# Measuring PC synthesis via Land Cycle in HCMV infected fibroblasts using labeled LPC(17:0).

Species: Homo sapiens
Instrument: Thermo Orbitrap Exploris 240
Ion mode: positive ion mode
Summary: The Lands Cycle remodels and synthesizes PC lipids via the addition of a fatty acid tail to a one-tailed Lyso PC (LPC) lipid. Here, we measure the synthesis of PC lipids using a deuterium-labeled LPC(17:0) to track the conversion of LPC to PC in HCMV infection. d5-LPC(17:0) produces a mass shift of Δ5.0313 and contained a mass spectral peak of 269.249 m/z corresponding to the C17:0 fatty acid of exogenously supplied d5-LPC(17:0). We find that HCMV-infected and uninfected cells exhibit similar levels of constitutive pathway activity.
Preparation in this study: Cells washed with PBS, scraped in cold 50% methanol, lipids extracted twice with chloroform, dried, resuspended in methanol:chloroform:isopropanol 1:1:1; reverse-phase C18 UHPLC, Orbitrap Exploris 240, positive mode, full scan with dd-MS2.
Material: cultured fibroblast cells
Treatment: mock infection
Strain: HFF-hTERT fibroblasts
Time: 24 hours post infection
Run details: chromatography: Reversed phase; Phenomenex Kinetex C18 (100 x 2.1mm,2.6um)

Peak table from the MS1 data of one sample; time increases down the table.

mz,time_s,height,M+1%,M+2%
686.5415,311,9.4e4,37,-
375.3106,311,8.7e4,-,-
626.4840,311,8.1e4,-,-
378.2663,311,8.0e4,-,-
422.2734,311,7.1e4,-,-
582.3167,311,5.6e4,-,-
379.2626,312,3.2e5,23,-
679.4739,312,2.5e5,-,-
257.2476,312,2.3e5,-,-
546.3530,312,2.0e5,-,-
268.2635,312,1.4e5,31,-
560.3345,312,1.3e5,-,-
397.2733,312,1.3e5,-,-
357.2806,312,1.3e5,-,-
348.3109,312,8.8e4,-,-
458.4009,312,8.6e4,-,-
400.2484,312,7.8e4,-,-
476.3111,312,7.2e4,-,-
421.3095,312,6.7e4,-,-
219.0916,312,6.2e4,-,-
388.3230,312,5.7e4,-,-
401.2444,312,2.7e5,15,-
683.5433,312,1.9e5,38,-
423.2693,312,1.3e5,25,-
432.4047,312,1.2e5,31,-
415.2366,312,1.2e5,33,-
752.5076,312,1.0e5,37,-
373.3109,312,1.0e5,-,-
457.3288,312,7.5e4,-,-
491.3737,312,7.3e4,-,-
421.2535,312,7.1e4,-,-
720.4806,312,6.1e4,-,-
374.3071,313,4.4e5,-,-
680.4501,313,3.6e5,34,-
496.3760,313,1.3e5,43,-
642.5151,313,1.1e5,25,-
582.4574,313,7.5e4,-,-
307.2612,313,6.9e4,-,-
634.5384,313,6.0e4,-,-
398.3348,313,5.8e4,-,-
417.3364,314,7.1e4,-,-
341.2687,314,6.9e4,-,-
419.2429,314,5.8e4,-,-
273.0910,314,2.9e5,27,-
682.4662,314,1.5e5,42,-
702.4705,314,1.3e5,48,-
537.5353,314,6.7e4,-,-
304.2611,315,3.7e5,26,-
673.4813,315,1.1e5,30,-
563.5509,315,8.7e4,-,-
383.3998,315,8.3e4,-,-
340.3938,315,7.7e4,-,-
550.3867,315,2.5e5,42,-
347.3156,315,1.4e5,-,-
598.4888,315,9.1e4,36,-
283.2752,315,7.4e4,-,-
536.3348,315,6.6e4,-,-
364.3422,316,6.3e4,-,-
704.4864,317,4.5e5,46,-
708.4812,317,2.4e5,42,12
240.2686,317,1.1e5,-,-
343.1693,317,2.2e5,30,-
693.4869,317,1.4e5,37,-
314.3054,317,1.0e5,-,-
325.2714,317,9.1e4,-,-
404.4100,317,7.3e4,-,-
726.4927,317,6.1e4,-,-
303.2894,318,3.9e5,21,-
703.5388,318,1.2e5,48,-
554.4626,318,1.0e5,25,-
534.3556,318,8.3e4,30,-
706.4659,319,2.0e5,45,-
374.2902,319,1.1e5,22,-
339.2894,320,5.4e5,26,-
440.4098,320,1.4e5,36,-
247.2420,320,1.1e5,-,-
427.2600,320,8.3e4,-,-
399.3263,320,6.8e4,-,-
718.4637,320,6.5e4,-,-
265.2526,320,4.7e5,17,-
374.3265,320,1.8e5,19,-
400.3226,320,1.4e5,29,-
405.2782,320,1.1e5,-,-
458.4203,320,8.4e4,-,-
484.4166,320,6.2e4,-,-
696.4814,321,7.4e5,41,9
678.4707,321,6.3e5,-,-
270.2792,321,2.9e5,18,-
303.2319,321,1.1e5,-,-
492.4622,321,8.7e4,38,-
714.4709,321,6.6e4,44,-
533.2799,321,5.6e4,47,-
391.3420,322,4.8e5,25,-
408.3684,322,1.4e5,27,-
681.4955,322,1.2e5,59,-
510.4365,322,7.1e4,40,-
496.3398,322,6.6e4,-,-
680.4775,322,6.5e4,-,-
659.4817,323,1.6e5,72,-
297.2788,324,7.8e4,-,-
